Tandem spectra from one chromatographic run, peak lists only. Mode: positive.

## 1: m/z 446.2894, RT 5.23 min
m/z 446.295 ab 9999, m/z 237.153 ab 5751, m/z 245.155 ab 5419, m/z 213.160 ab 5082,
m/z 335.236 ab 4077, m/z 410.274 ab 3967, m/z 119.088 ab 3574, m/z 371.247 ab 3352,
m/z 372.266 ab 3296, m/z 237.183 ab 3239

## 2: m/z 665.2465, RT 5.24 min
m/z 333.109 ab 9999, m/z 315.136 ab 8017, m/z 188.070 ab 4624, m/z 315.102 ab 2185,
m/z 233.090 ab 1885, m/z 334.110 ab 1598, m/z 187.089 ab 1357, m/z 529.216 ab 1297,
m/z 291.102 ab 1266, m/z 316.138 ab 750

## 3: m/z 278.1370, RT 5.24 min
m/z 278.136 ab 9999, m/z 149.022 ab 2164, m/z 186.872 ab 1433, m/z 197.083 ab 1257,
m/z 151.032 ab 1169, m/z 128.063 ab 1111, m/z 190.115 ab 1111, m/z 145.107 ab 1053,
m/z 175.097 ab 1053, m/z 174.988 ab 1023

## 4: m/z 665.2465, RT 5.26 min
m/z 315.134 ab 9999, m/z 333.108 ab 8744, m/z 315.099 ab 4087, m/z 233.096 ab 2427,
m/z 188.071 ab 2169, m/z 316.138 ab 1861, m/z 443.149 ab 1689, m/z 334.113 ab 1632,
m/z 291.099 ab 1439, m/z 205.098 ab 1382

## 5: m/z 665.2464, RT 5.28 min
m/z 333.107 ab 9999, m/z 315.136 ab 9745, m/z 188.069 ab 7167, m/z 316.144 ab 6098,
m/z 315.103 ab 5439, m/z 233.092 ab 4245, m/z 529.212 ab 3711, m/z 187.088 ab 3491,
m/z 443.152 ab 3396, m/z 230.156 ab 3020

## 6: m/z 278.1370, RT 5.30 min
m/z 278.136 ab 9999, m/z 271.079 ab 1384, m/z 106.026 ab 1102, m/z 154.938 ab 1051,
m/z 99.986 ab 1025, m/z 115.052 ab 1000, m/z 256.031 ab 1000, m/z 121.074 ab 974,
m/z 136.940 ab 974, m/z 193.980 ab 974

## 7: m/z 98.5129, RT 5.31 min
m/z 96.009 ab 9999, m/z 97.011 ab 2590, m/z 87.006 ab 1583, m/z 86.890 ab 1439,
m/z 88.004 ab 1295

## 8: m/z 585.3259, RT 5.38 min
m/z 355.266 ab 9999, m/z 337.253 ab 4777, m/z 344.180 ab 3750, m/z 373.273 ab 3706,
m/z 247.169 ab 2903, m/z 188.118 ab 2856, m/z 289.168 ab 2365, m/z 133.105 ab 2322,
m/z 567.131 ab 2322, m/z 343.268 ab 2232

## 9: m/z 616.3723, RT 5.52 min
m/z 616.370 ab 9999, m/z 227.928 ab 6391, m/z 229.929 ab 5102, m/z 440.339 ab 4440,
m/z 331.952 ab 3361, m/z 385.313 ab 3237, m/z 299.146 ab 3154, m/z 422.326 ab 2988,
m/z 539.999 ab 2905, m/z 289.945 ab 2780

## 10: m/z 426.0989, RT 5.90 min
m/z 172.042 ab 9999, m/z 190.033 ab 8803, m/z 426.098 ab 7758, m/z 175.087 ab 5258,
m/z 291.063 ab 2500, m/z 173.047 ab 2387, m/z 217.054 ab 2351, m/z 397.943 ab 2276,
m/z 221.075 ab 2052, m/z 293.091 ab 2015

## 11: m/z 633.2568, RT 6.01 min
m/z 633.254 ab 9999, m/z 299.139 ab 7231, m/z 301.116 ab 2009, m/z 320.353 ab 1781,
m/z 255.112 ab 1733, m/z 300.144 ab 1312, m/z 315.134 ab 1035, m/z 285.123 ab 987,
m/z 427.162 ab 890, m/z 283.107 ab 854

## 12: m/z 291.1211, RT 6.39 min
m/z 291.124 ab 9999, m/z 125.061 ab 1432, m/z 205.043 ab 1182, m/z 123.120 ab 1159,
m/z 213.142 ab 864, m/z 257.038 ab 864, m/z 85.087 ab 841, m/z 212.130 ab 841,
m/z 253.179 ab 818, m/z 164.852 ab 750

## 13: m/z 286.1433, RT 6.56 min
m/z 286.143 ab 9999, m/z 201.056 ab 5585, m/z 115.054 ab 2639, m/z 135.046 ab 1940,
m/z 173.064 ab 1495, m/z 203.112 ab 1355, m/z 169.024 ab 1332, m/z 211.139 ab 1145,
m/z 165.011 ab 1121, m/z 171.051 ab 1121

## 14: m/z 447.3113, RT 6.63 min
m/z 411.298 ab 9999, m/z 447.307 ab 6928, m/z 393.274 ab 4782, m/z 143.085 ab 4707,
m/z 145.104 ab 4680, m/z 412.294 ab 4680, m/z 267.178 ab 4091, m/z 429.299 ab 3017,
m/z 430.309 ab 2737, m/z 241.158 ab 2558

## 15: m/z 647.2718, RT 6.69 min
m/z 299.141 ab 9999, m/z 647.270 ab 5302, m/z 300.141 ab 2278, m/z 226.107 ab 1673,
m/z 333.115 ab 1673, m/z 441.165 ab 1612, m/z 188.071 ab 1532, m/z 225.104 ab 1129,
m/z 284.116 ab 1129, m/z 243.118 ab 1109

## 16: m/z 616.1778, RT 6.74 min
m/z 616.181 ab 9999, m/z 498.143 ab 4191, m/z 557.164 ab 3657, m/z 499.150 ab 3188,
m/z 558.165 ab 3122, m/z 351.959 ab 1813, m/z 225.927 ab 1586, m/z 246.920 ab 1472,
m/z 287.954 ab 1391, m/z 309.954 ab 1116

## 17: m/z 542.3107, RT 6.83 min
m/z 264.269 ab 9999, m/z 524.295 ab 5629, m/z 489.138 ab 5556, m/z 458.266 ab 4482,
m/z 342.288 ab 3518, m/z 506.286 ab 3073, m/z 540.368 ab 2815, m/z 152.070 ab 2778,
m/z 184.073 ab 2741, m/z 488.265 ab 2221

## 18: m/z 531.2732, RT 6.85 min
m/z 119.086 ab 9999, m/z 120.090 ab 1384, m/z 133.067 ab 1310, m/z 263.129 ab 1244,
m/z 531.277 ab 1220, m/z 397.205 ab 609, m/z 135.079 ab 529, m/z 307.115 ab 447,
m/z 91.055 ab 440, m/z 411.173 ab 263

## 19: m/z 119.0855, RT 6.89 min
m/z 119.086 ab 9999, m/z 117.071 ab 2676

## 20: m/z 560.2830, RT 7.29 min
m/z 560.284 ab 9999, m/z 332.261 ab 9843, m/z 177.999 ab 7704, m/z 485.244 ab 6401,
m/z 122.028 ab 4704, m/z 130.047 ab 4426, m/z 104.106 ab 4228, m/z 195.028 ab 3083,
m/z 487.256 ab 2688, m/z 184.074 ab 2372

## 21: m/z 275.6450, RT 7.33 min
m/z 184.074 ab 9999, m/z 240.101 ab 5234, m/z 125.000 ab 4860, m/z 97.100 ab 3691,
m/z 109.104 ab 3271, m/z 162.945 ab 3130, m/z 256.004 ab 2710, m/z 196.930 ab 2524,
m/z 238.996 ab 2477, m/z 112.989 ab 2430

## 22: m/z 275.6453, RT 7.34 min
m/z 240.099 ab 9999, m/z 214.944 ab 3657, m/z 104.113 ab 3215, m/z 237.997 ab 2995,
m/z 121.100 ab 2688, m/z 148.078 ab 2379, m/z 151.099 ab 2291, m/z 206.926 ab 2246,
m/z 86.095 ab 1894, m/z 162.946 ab 1894

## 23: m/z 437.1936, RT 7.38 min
m/z 437.198 ab 9999, m/z 184.073 ab 1775, m/z 416.317 ab 1678, m/z 395.113 ab 1462,
m/z 335.144 ab 1343, m/z 197.132 ab 1223, m/z 393.102 ab 1127, m/z 91.057 ab 1079,
m/z 143.085 ab 1055, m/z 155.087 ab 1007

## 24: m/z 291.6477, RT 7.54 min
m/z 249.187 ab 9999, m/z 240.099 ab 3127, m/z 250.189 ab 2878, m/z 233.155 ab 2065,
m/z 184.073 ab 1693, m/z 104.109 ab 1584, m/z 86.095 ab 1401, m/z 125.000 ab 968,
m/z 161.098 ab 873, m/z 181.024 ab 724

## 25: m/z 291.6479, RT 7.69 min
m/z 184.074 ab 9999, m/z 104.110 ab 5288, m/z 240.101 ab 4357, m/z 86.096 ab 3205,
m/z 180.958 ab 2595, m/z 105.072 ab 2531, m/z 124.998 ab 2340, m/z 198.970 ab 2084,
m/z 169.841 ab 1603, m/z 254.995 ab 1443

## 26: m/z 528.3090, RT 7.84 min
m/z 387.292 ab 9999, m/z 510.293 ab 7502, m/z 104.106 ab 5996, m/z 388.293 ab 4143,
m/z 184.073 ab 3974, m/z 492.236 ab 3905, m/z 131.086 ab 3801, m/z 93.071 ab 3732,
m/z 526.344 ab 3732, m/z 467.223 ab 3666

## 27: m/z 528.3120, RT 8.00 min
m/z 528.316 ab 9999, m/z 387.290 ab 5839, m/z 184.074 ab 4399, m/z 104.108 ab 2057,
m/z 186.079 ab 2027, m/z 510.298 ab 1914, m/z 525.365 ab 1509, m/z 388.292 ab 1490,
m/z 185.077 ab 1470, m/z 86.097 ab 1338

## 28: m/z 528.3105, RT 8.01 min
m/z 528.315 ab 9999, m/z 387.291 ab 7211, m/z 184.074 ab 4050, m/z 510.300 ab 1872,
m/z 186.078 ab 1748, m/z 104.107 ab 1577, m/z 185.077 ab 1415, m/z 388.296 ab 1369,
m/z 525.360 ab 1265, m/z 173.022 ab 828

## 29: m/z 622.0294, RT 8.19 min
m/z 622.030 ab 9999, m/z 540.008 ab 1328, m/z 413.976 ab 475, m/z 477.987 ab 444,
m/z 232.922 ab 331, m/z 243.938 ab 331, m/z 274.932 ab 320, m/z 415.969 ab 316,
m/z 331.954 ab 303, m/z 184.079 ab 292

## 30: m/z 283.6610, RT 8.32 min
m/z 83.085 ab 9999, m/z 184.073 ab 9457, m/z 133.098 ab 6957, m/z 214.940 ab 6410,
m/z 118.924 ab 6303, m/z 86.099 ab 5761, m/z 104.109 ab 5761, m/z 270.962 ab 5434,
m/z 149.130 ab 5327, m/z 174.113 ab 5327

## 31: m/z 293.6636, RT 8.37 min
m/z 104.107 ab 9999, m/z 184.077 ab 4921, m/z 180.957 ab 4488, m/z 112.991 ab 3700,
m/z 240.095 ab 3148, m/z 167.048 ab 3030, m/z 285.165 ab 2874, m/z 198.976 ab 2833,
m/z 81.073 ab 2755, m/z 125.003 ab 2755

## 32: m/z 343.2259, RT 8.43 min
m/z 301.141 ab 9999, m/z 309.141 ab 7363, m/z 325.220 ab 6664, m/z 97.103 ab 6513,
m/z 325.264 ab 6357, m/z 303.234 ab 5195, m/z 315.163 ab 4340, m/z 326.220 ab 4108,
m/z 264.207 ab 3877, m/z 341.295 ab 3720

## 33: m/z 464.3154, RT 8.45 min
m/z 464.312 ab 9999, m/z 292.300 ab 3352, m/z 184.072 ab 3325, m/z 413.341 ab 3029,
m/z 310.305 ab 2118, m/z 461.330 ab 2010, m/z 104.110 ab 1822, m/z 448.324 ab 1770,
m/z 81.069 ab 1689, m/z 107.087 ab 1662

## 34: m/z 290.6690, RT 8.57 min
m/z 240.096 ab 9999, m/z 256.001 ab 3767, m/z 184.074 ab 3161, m/z 273.220 ab 2558,
m/z 158.969 ab 2464, m/z 241.106 ab 2464, m/z 205.075 ab 2140, m/z 84.960 ab 1907,
m/z 269.162 ab 1907, m/z 162.015 ab 1860

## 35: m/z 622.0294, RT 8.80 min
m/z 622.030 ab 9999, m/z 184.074 ab 5869, m/z 540.003 ab 547, m/z 125.001 ab 501,
m/z 620.403 ab 402, m/z 185.078 ab 361, m/z 104.106 ab 318, m/z 267.941 ab 270,
m/z 393.973 ab 268, m/z 287.945 ab 260

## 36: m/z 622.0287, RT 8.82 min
m/z 622.029 ab 9999, m/z 184.074 ab 4340, m/z 540.010 ab 588, m/z 125.000 ab 385,
m/z 477.990 ab 357, m/z 558.017 ab 341, m/z 212.915 ab 323, m/z 620.393 ab 316,
m/z 290.925 ab 308, m/z 393.972 ab 294

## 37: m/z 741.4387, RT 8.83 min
m/z 741.441 ab 9999, m/z 184.075 ab 3984, m/z 738.502 ab 1022, m/z 543.842 ab 953,
m/z 737.499 ab 700, m/z 133.091 ab 689, m/z 455.284 ab 689, m/z 311.152 ab 677,
m/z 243.083 ab 666, m/z 291.172 ab 597

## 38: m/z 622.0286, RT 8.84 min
m/z 622.029 ab 9999, m/z 184.075 ab 2176, m/z 540.010 ab 608, m/z 393.973 ab 357,
m/z 191.106 ab 338, m/z 329.956 ab 294, m/z 289.944 ab 250, m/z 331.959 ab 247,
m/z 477.989 ab 220, m/z 371.170 ab 208

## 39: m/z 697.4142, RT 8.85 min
m/z 697.413 ab 9999, m/z 184.073 ab 4502, m/z 513.356 ab 877, m/z 694.466 ab 763,
m/z 185.076 ab 742, m/z 125.001 ab 581, m/z 651.417 ab 581, m/z 121.066 ab 425,
m/z 104.104 ab 334, m/z 233.193 ab 296

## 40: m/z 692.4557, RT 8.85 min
m/z 692.462 ab 9999, m/z 184.074 ab 7748, m/z 233.192 ab 1092, m/z 513.346 ab 1080,
m/z 125.001 ab 1067, m/z 104.111 ab 965, m/z 543.850 ab 889, m/z 86.095 ab 826,
m/z 511.273 ab 712, m/z 517.794 ab 699

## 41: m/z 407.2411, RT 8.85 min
m/z 407.243 ab 9999, m/z 299.678 ab 1937, m/z 227.207 ab 1625, m/z 235.099 ab 1542,
m/z 295.110 ab 1125, m/z 363.329 ab 1104, m/z 184.077 ab 1083, m/z 187.028 ab 1042,
m/z 161.135 ab 1021, m/z 309.249 ab 1000

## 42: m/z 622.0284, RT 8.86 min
m/z 622.030 ab 9999, m/z 184.074 ab 1374, m/z 540.010 ab 832, m/z 245.935 ab 345,
m/z 477.985 ab 335, m/z 393.972 ab 327, m/z 289.941 ab 289, m/z 191.105 ab 277,
m/z 558.025 ab 241, m/z 227.926 ab 235

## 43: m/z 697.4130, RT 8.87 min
m/z 697.415 ab 9999, m/z 184.074 ab 9208, m/z 513.353 ab 1171, m/z 104.110 ab 861,
m/z 514.355 ab 710, m/z 519.274 ab 621, m/z 545.338 ab 571, m/z 483.904 ab 561,
m/z 185.074 ab 540, m/z 146.978 ab 530

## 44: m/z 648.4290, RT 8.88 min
m/z 184.074 ab 9999, m/z 648.432 ab 5429, m/z 646.406 ab 2107, m/z 277.214 ab 793,
m/z 233.193 ab 777, m/z 185.079 ab 746, m/z 104.106 ab 521, m/z 165.090 ab 428,
m/z 89.061 ab 339, m/z 337.209 ab 323

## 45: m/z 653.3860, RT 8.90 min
m/z 653.390 ab 9999, m/z 184.073 ab 6962, m/z 650.451 ab 2230, m/z 165.095 ab 1042,
m/z 650.345 ab 625, m/z 395.148 ab 588, m/z 401.241 ab 576, m/z 635.686 ab 576,
m/z 331.800 ab 564, m/z 347.175 ab 564

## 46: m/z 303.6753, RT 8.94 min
m/z 291.176 ab 9999, m/z 184.073 ab 9895, m/z 300.178 ab 8348, m/z 248.101 ab 8244,
m/z 240.098 ab 7525, m/z 301.176 ab 5463, m/z 83.087 ab 5359, m/z 276.982 ab 5255,
m/z 167.047 ab 4947, m/z 252.982 ab 4947

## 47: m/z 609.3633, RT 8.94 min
m/z 609.362 ab 9999, m/z 184.074 ab 3796, m/z 606.417 ab 1521, m/z 95.064 ab 964,
m/z 289.209 ab 964, m/z 291.124 ab 964, m/z 86.094 ab 934, m/z 607.433 ab 768,
m/z 566.703 ab 753, m/z 498.243 ab 723

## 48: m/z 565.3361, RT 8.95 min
m/z 565.337 ab 9999, m/z 184.075 ab 1276, m/z 562.368 ab 488, m/z 563.329 ab 421,
m/z 519.338 ab 360, m/z 86.098 ab 330, m/z 139.006 ab 317, m/z 85.102 ab 311,
m/z 315.145 ab 311, m/z 359.163 ab 311

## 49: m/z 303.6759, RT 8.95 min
m/z 105.070 ab 9999, m/z 90.066 ab 7928, m/z 303.678 ab 7561, m/z 150.162 ab 5977,
m/z 219.052 ab 5977, m/z 237.997 ab 5977, m/z 117.069 ab 5857, m/z 236.161 ab 5731,
m/z 125.005 ab 5487, m/z 172.958 ab 5487

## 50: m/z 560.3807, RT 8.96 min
m/z 560.379 ab 9999, m/z 121.067 ab 1711, m/z 558.388 ab 1711, m/z 184.074 ab 1654,
m/z 175.152 ab 1634, m/z 233.194 ab 1577, m/z 89.060 ab 1327, m/z 373.236 ab 1289,
m/z 165.090 ab 1250, m/z 515.353 ab 1250

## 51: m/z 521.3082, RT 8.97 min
m/z 184.074 ab 9999, m/z 104.108 ab 3134, m/z 521.308 ab 2169, m/z 125.001 ab 1125,
m/z 185.078 ab 461, m/z 506.361 ab 424, m/z 86.097 ab 265, m/z 341.306 ab 254,
m/z 105.110 ab 181, m/z 166.062 ab 179

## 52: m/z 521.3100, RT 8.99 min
m/z 184.074 ab 9999, m/z 104.107 ab 3286, m/z 521.309 ab 1988, m/z 125.000 ab 1305,
m/z 185.079 ab 707, m/z 506.358 ab 523, m/z 86.097 ab 382, m/z 341.309 ab 337,
m/z 258.108 ab 244, m/z 105.111 ab 202

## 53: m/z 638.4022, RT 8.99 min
m/z 184.074 ab 9999, m/z 638.404 ab 2146, m/z 636.423 ab 2127, m/z 185.078 ab 637,
m/z 125.000 ab 382, m/z 456.759 ab 218, m/z 86.102 ab 146, m/z 331.999 ab 146,
m/z 157.086 ab 138, m/z 451.260 ab 135

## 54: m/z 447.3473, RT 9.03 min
m/z 447.348 ab 9999, m/z 445.276 ab 3054, m/z 184.072 ab 2981, m/z 411.322 ab 2944,
m/z 177.166 ab 2727, m/z 123.116 ab 2690, m/z 426.324 ab 2690, m/z 293.169 ab 2654,
m/z 183.116 ab 2363, m/z 133.103 ab 1927

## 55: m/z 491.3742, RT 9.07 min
m/z 473.365 ab 9999, m/z 184.075 ab 8149, m/z 489.367 ab 5048, m/z 343.265 ab 4587,
m/z 455.358 ab 4521, m/z 437.347 ab 3235, m/z 203.145 ab 2971, m/z 489.310 ab 2839,
m/z 456.358 ab 2805, m/z 471.340 ab 2573

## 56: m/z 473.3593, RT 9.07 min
m/z 279.236 ab 9999, m/z 471.321 ab 8278, m/z 347.271 ab 7206, m/z 435.245 ab 7206,
m/z 170.055 ab 6668, m/z 341.256 ab 6346, m/z 184.075 ab 6129, m/z 251.202 ab 6024,
m/z 446.768 ab 5483, m/z 297.677 ab 5377

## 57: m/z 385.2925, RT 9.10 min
m/z 385.296 ab 9999, m/z 285.176 ab 1027, m/z 201.099 ab 969, m/z 267.036 ab 833,
m/z 221.050 ab 814, m/z 339.160 ab 814, m/z 245.186 ab 737, m/z 174.985 ab 717,
m/z 323.235 ab 717, m/z 191.011 ab 698

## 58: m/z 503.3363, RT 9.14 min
m/z 503.333 ab 9999, m/z 501.398 ab 1395, m/z 184.072 ab 845, m/z 105.068 ab 820,
m/z 501.314 ab 808, m/z 339.267 ab 734, m/z 281.244 ab 722, m/z 445.294 ab 673,
m/z 392.233 ab 649, m/z 235.220 ab 637

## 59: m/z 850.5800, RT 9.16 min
m/z 184.074 ab 9999, m/z 807.999 ab 2236, m/z 850.579 ab 1433, m/z 124.999 ab 918,
m/z 185.079 ab 726, m/z 848.559 ab 453, m/z 809.007 ab 410, m/z 830.565 ab 400,
m/z 836.549 ab 298, m/z 846.550 ab 291

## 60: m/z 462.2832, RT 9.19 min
m/z 462.285 ab 9999, m/z 208.131 ab 1361, m/z 245.227 ab 1178, m/z 226.144 ab 1022,
m/z 427.322 ab 970, m/z 447.342 ab 953, m/z 401.349 ab 945, m/z 147.083 ab 910,
m/z 363.262 ab 858, m/z 143.110 ab 832

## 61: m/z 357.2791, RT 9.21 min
m/z 355.283 ab 9999, m/z 357.284 ab 5688, m/z 261.188 ab 1586, m/z 167.101 ab 1412,
m/z 221.153 ab 1334, m/z 109.100 ab 1315, m/z 147.109 ab 1296, m/z 340.269 ab 1102,
m/z 183.119 ab 1025, m/z 239.177 ab 1006

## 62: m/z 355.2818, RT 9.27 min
m/z 355.284 ab 9999, m/z 182.119 ab 1802, m/z 200.128 ab 1708, m/z 331.307 ab 901,
m/z 136.115 ab 821, m/z 137.096 ab 662, m/z 164.106 ab 632, m/z 312.257 ab 407,
m/z 201.131 ab 400, m/z 296.289 ab 392

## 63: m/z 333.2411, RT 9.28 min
m/z 333.239 ab 9999, m/z 151.097 ab 1277, m/z 95.051 ab 526, m/z 324.238 ab 526,
m/z 89.064 ab 515, m/z 99.060 ab 429, m/z 189.159 ab 408, m/z 319.281 ab 408,
m/z 116.924 ab 397, m/z 81.872 ab 386

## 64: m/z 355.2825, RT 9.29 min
m/z 355.283 ab 9999, m/z 136.113 ab 626, m/z 319.264 ab 626, m/z 182.114 ab 496,
m/z 353.713 ab 460, m/z 247.093 ab 410, m/z 184.103 ab 388, m/z 135.082 ab 381,
m/z 331.296 ab 381, m/z 331.928 ab 345

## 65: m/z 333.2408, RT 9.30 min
m/z 333.242 ab 9999, m/z 89.061 ab 846, m/z 161.098 ab 591, m/z 149.136 ab 578,
m/z 271.201 ab 578, m/z 188.058 ab 551, m/z 193.021 ab 524, m/z 195.140 ab 497,
m/z 75.028 ab 484, m/z 107.056 ab 484

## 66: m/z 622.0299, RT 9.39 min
m/z 622.028 ab 9999, m/z 184.072 ab 1772, m/z 540.005 ab 1061, m/z 619.433 ab 1005,
m/z 248.918 ab 576, m/z 227.924 ab 478, m/z 393.968 ab 453, m/z 620.445 ab 437,
m/z 558.020 ab 403, m/z 245.937 ab 355

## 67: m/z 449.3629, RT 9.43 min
m/z 449.360 ab 9999, m/z 431.355 ab 5668, m/z 447.342 ab 5463, m/z 279.229 ab 5180,
m/z 147.117 ab 4372, m/z 184.076 ab 4128, m/z 415.318 ab 3725, m/z 301.258 ab 3642,
m/z 305.250 ab 3442, m/z 95.082 ab 3198

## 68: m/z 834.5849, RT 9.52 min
m/z 184.074 ab 9999, m/z 834.587 ab 1756, m/z 832.564 ab 1045, m/z 125.002 ab 725,
m/z 185.077 ab 457, m/z 830.544 ab 431, m/z 104.107 ab 426, m/z 814.561 ab 325,
m/z 831.555 ab 292, m/z 816.576 ab 267

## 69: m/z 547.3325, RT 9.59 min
m/z 487.298 ab 9999, m/z 375.173 ab 8398, m/z 431.235 ab 4665, m/z 263.047 ab 4040,
m/z 488.302 ab 3586, m/z 319.110 ab 3405, m/z 509.283 ab 2251, m/z 376.175 ab 1952,
m/z 432.240 ab 784, m/z 320.112 ab 706

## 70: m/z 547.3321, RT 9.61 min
m/z 487.298 ab 9999, m/z 375.174 ab 8139, m/z 263.048 ab 4770, m/z 431.236 ab 4340,
m/z 319.110 ab 3784, m/z 488.303 ab 3442, m/z 509.280 ab 1893, m/z 376.175 ab 1673,
m/z 432.239 ab 1024, m/z 320.113 ab 721

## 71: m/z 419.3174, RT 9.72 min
m/z 419.316 ab 9999, m/z 159.121 ab 3371, m/z 401.305 ab 2844, m/z 95.085 ab 2229,
m/z 83.085 ab 2112, m/z 254.197 ab 1994, m/z 403.365 ab 1847, m/z 383.286 ab 1788,
m/z 184.074 ab 1759, m/z 383.313 ab 1759

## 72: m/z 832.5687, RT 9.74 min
m/z 184.073 ab 9999, m/z 832.567 ab 1258, m/z 185.078 ab 1092, m/z 830.563 ab 960,
m/z 124.999 ab 540, m/z 814.555 ab 377, m/z 829.540 ab 312, m/z 816.575 ab 242,
m/z 829.489 ab 209, m/z 828.531 ab 197

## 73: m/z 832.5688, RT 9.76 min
m/z 184.074 ab 9999, m/z 832.573 ab 1313, m/z 185.078 ab 811, m/z 830.549 ab 751,
m/z 829.543 ab 496, m/z 125.002 ab 390, m/z 86.097 ab 347, m/z 814.555 ab 332,
m/z 104.108 ab 323, m/z 828.538 ab 321

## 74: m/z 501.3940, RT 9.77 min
m/z 501.393 ab 9999, m/z 487.301 ab 3540, m/z 95.086 ab 3217, m/z 184.077 ab 2895,
m/z 109.102 ab 2846, m/z 375.177 ab 2798, m/z 281.251 ab 2624, m/z 263.045 ab 2475,
m/z 499.334 ab 2450, m/z 483.380 ab 2228

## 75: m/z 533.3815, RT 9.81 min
m/z 531.365 ab 9999, m/z 533.383 ab 7856, m/z 531.264 ab 1339, m/z 499.381 ab 1050,
m/z 517.388 ab 795, m/z 107.084 ab 549, m/z 357.283 ab 544, m/z 530.355 ab 476,
m/z 501.405 ab 461, m/z 175.133 ab 456

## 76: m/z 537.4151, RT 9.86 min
m/z 519.404 ab 9999, m/z 517.392 ab 9379, m/z 535.392 ab 8793, m/z 389.344 ab 8412,
m/z 520.412 ab 7997, m/z 501.399 ab 7724, m/z 502.400 ab 7138, m/z 282.283 ab 6518,
m/z 403.362 ab 5312, m/z 161.130 ab 5239

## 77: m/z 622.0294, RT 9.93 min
m/z 622.030 ab 9999, m/z 540.008 ab 1000, m/z 184.076 ab 684, m/z 269.937 ab 446,
m/z 393.968 ab 396, m/z 558.025 ab 396, m/z 289.943 ab 349, m/z 331.953 ab 313,
m/z 227.924 ab 289, m/z 287.948 ab 278

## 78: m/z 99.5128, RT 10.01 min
m/z 97.010 ab 9999, m/z 88.005 ab 8529, m/z 98.012 ab 1672, m/z 78.999 ab 1638,
m/z 89.004 ab 1296

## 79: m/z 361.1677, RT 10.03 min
m/z 361.168 ab 9999, m/z 225.030 ab 4377, m/z 223.033 ab 3664, m/z 140.988 ab 3593,
m/z 211.028 ab 3381, m/z 235.103 ab 3381, m/z 164.997 ab 3344, m/z 189.004 ab 3166,
m/z 229.036 ab 2812, m/z 170.996 ab 2776

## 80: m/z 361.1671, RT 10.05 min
m/z 361.168 ab 9999, m/z 189.007 ab 7231, m/z 229.040 ab 5034, m/z 223.026 ab 4834,
m/z 213.022 ab 4733, m/z 203.024 ab 4399, m/z 205.057 ab 3967, m/z 130.999 ab 3532,
m/z 163.005 ab 3432, m/z 142.995 ab 3401

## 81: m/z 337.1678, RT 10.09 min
m/z 337.170 ab 9999, m/z 189.004 ab 2561, m/z 335.155 ab 1975, m/z 174.990 ab 1575,
m/z 170.997 ab 1520, m/z 143.001 ab 1125, m/z 185.012 ab 1125, m/z 157.017 ab 1036,
m/z 169.013 ab 1008, m/z 165.024 ab 981

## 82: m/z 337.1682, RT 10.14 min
m/z 337.169 ab 9999, m/z 203.023 ab 1708, m/z 174.990 ab 1623, m/z 189.007 ab 1599,
m/z 239.062 ab 1520, m/z 167.036 ab 1252, m/z 185.013 ab 997, m/z 229.040 ab 985,
m/z 335.152 ab 918, m/z 225.043 ab 887

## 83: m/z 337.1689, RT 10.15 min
m/z 337.168 ab 9999, m/z 189.006 ab 3735, m/z 185.014 ab 2583, m/z 143.000 ab 1730,
m/z 157.016 ab 1533, m/z 184.991 ab 1520, m/z 131.000 ab 1402, m/z 170.998 ab 1402,
m/z 167.034 ab 1311, m/z 181.053 ab 1271

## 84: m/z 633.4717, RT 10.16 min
m/z 633.471 ab 9999, m/z 184.074 ab 3530, m/z 631.457 ab 2802, m/z 630.448 ab 1255,
m/z 339.252 ab 800, m/z 337.213 ab 443, m/z 174.990 ab 403, m/z 597.347 ab 386,
m/z 154.029 ab 345, m/z 319.223 ab 294

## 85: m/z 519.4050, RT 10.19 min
m/z 405.300 ab 9999, m/z 517.389 ab 8783, m/z 501.397 ab 7504, m/z 95.086 ab 7460,
m/z 519.398 ab 7153, m/z 184.075 ab 7021, m/z 502.397 ab 6425, m/z 503.407 ab 4899,
m/z 111.045 ab 4504, m/z 81.071 ab 4216

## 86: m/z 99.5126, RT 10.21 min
m/z 97.010 ab 9999, m/z 88.004 ab 7197, m/z 98.006 ab 5478, m/z 89.004 ab 1656,
m/z 84.000 ab 1625, m/z 79.000 ab 1592, m/z 94.029 ab 1306

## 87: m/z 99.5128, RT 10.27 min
m/z 88.005 ab 9999, m/z 97.010 ab 7768, m/z 98.003 ab 3130, m/z 79.001 ab 2302,
m/z 83.998 ab 1763, m/z 83.086 ab 1151, m/z 94.029 ab 863, m/z 96.006 ab 467

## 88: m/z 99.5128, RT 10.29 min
m/z 97.009 ab 9999, m/z 88.004 ab 4314, m/z 98.007 ab 3415, m/z 84.000 ab 1272,
m/z 79.000 ab 1072, m/z 89.008 ab 1022, m/z 84.946 ab 923

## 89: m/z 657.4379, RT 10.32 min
m/z 184.074 ab 9999, m/z 323.186 ab 7363, m/z 267.122 ab 6035, m/z 259.171 ab 5248,
m/z 163.112 ab 5195, m/z 489.252 ab 3703, m/z 545.314 ab 3044, m/z 219.174 ab 2563,
m/z 527.302 ab 2331, m/z 415.175 ab 2189

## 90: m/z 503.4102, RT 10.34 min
m/z 503.407 ab 9999, m/z 500.304 ab 3364, m/z 501.391 ab 3005, m/z 133.101 ab 2398,
m/z 95.087 ab 2376, m/z 485.396 ab 2331, m/z 391.288 ab 2063, m/z 483.376 ab 1905,
m/z 203.019 ab 1838, m/z 247.170 ab 1614

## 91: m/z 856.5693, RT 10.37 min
m/z 184.074 ab 9999, m/z 856.577 ab 1333, m/z 854.553 ab 1294, m/z 124.999 ab 842,
m/z 840.570 ab 370, m/z 185.075 ab 342, m/z 409.329 ab 222, m/z 839.558 ab 215,
m/z 853.522 ab 212, m/z 677.478 ab 208

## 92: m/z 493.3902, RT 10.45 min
m/z 431.386 ab 9999, m/z 457.371 ab 8886, m/z 491.379 ab 8442, m/z 133.100 ab 8046,
m/z 490.362 ab 7553, m/z 441.372 ab 7021, m/z 477.395 ab 6801, m/z 184.073 ab 6708,
m/z 459.385 ab 6533, m/z 123.116 ab 6357

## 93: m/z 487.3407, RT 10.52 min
m/z 487.339 ab 9999, m/z 245.153 ab 8754, m/z 263.163 ab 5429, m/z 265.177 ab 5356,
m/z 247.167 ab 3342, m/z 239.163 ab 3225, m/z 485.348 ab 1171, m/z 246.156 ab 925,
m/z 223.166 ab 693, m/z 266.188 ab 679

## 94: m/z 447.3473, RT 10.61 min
m/z 447.348 ab 9999, m/z 411.323 ab 2279, m/z 429.342 ab 1942, m/z 403.353 ab 1681,
m/z 430.345 ab 1355, m/z 413.347 ab 1262, m/z 445.329 ab 1180, m/z 431.352 ab 865,
m/z 412.328 ab 838, m/z 184.076 ab 805

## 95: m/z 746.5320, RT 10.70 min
m/z 184.075 ab 9999, m/z 728.521 ab 1820, m/z 729.523 ab 1160, m/z 86.095 ab 474,
m/z 125.002 ab 415, m/z 185.079 ab 330, m/z 746.528 ab 288, m/z 355.060 ab 234,
m/z 166.063 ab 212, m/z 339.177 ab 203

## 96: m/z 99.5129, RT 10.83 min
m/z 97.010 ab 9999, m/z 88.005 ab 4357, m/z 98.006 ab 1958, m/z 79.998 ab 1411,
m/z 93.005 ab 1116, m/z 96.012 ab 1031, m/z 89.003 ab 842, m/z 83.997 ab 779,
m/z 76.931 ab 547

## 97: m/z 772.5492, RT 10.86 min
m/z 184.074 ab 9999, m/z 754.542 ab 2573, m/z 755.543 ab 1305, m/z 125.000 ab 624,
m/z 185.078 ab 359, m/z 756.536 ab 312, m/z 86.094 ab 251, m/z 772.547 ab 244

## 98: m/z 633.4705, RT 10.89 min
m/z 633.470 ab 9999, m/z 631.453 ab 4135, m/z 389.255 ab 749, m/z 630.440 ab 654,
m/z 215.147 ab 648, m/z 447.290 ab 487, m/z 505.341 ab 460, m/z 339.247 ab 441,
m/z 351.210 ab 401, m/z 140.069 ab 370

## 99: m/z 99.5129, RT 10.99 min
m/z 97.009 ab 9999, m/z 88.005 ab 6210, m/z 98.007 ab 2524, m/z 89.003 ab 2031,
m/z 79.000 ab 1755, m/z 83.996 ab 1065

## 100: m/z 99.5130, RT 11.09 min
m/z 97.011 ab 9999, m/z 88.005 ab 4421, m/z 98.008 ab 3186, m/z 78.998 ab 1841,
m/z 89.004 ab 1733, m/z 83.998 ab 668, m/z 83.085 ab 343, m/z 79.997 ab 334,
m/z 75.934 ab 253

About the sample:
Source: Homo sapiens
Acquired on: maXis 4G
Preparation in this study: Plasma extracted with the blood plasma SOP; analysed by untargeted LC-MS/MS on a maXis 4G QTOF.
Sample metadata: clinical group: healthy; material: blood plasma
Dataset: Nobel twin study blood plasma
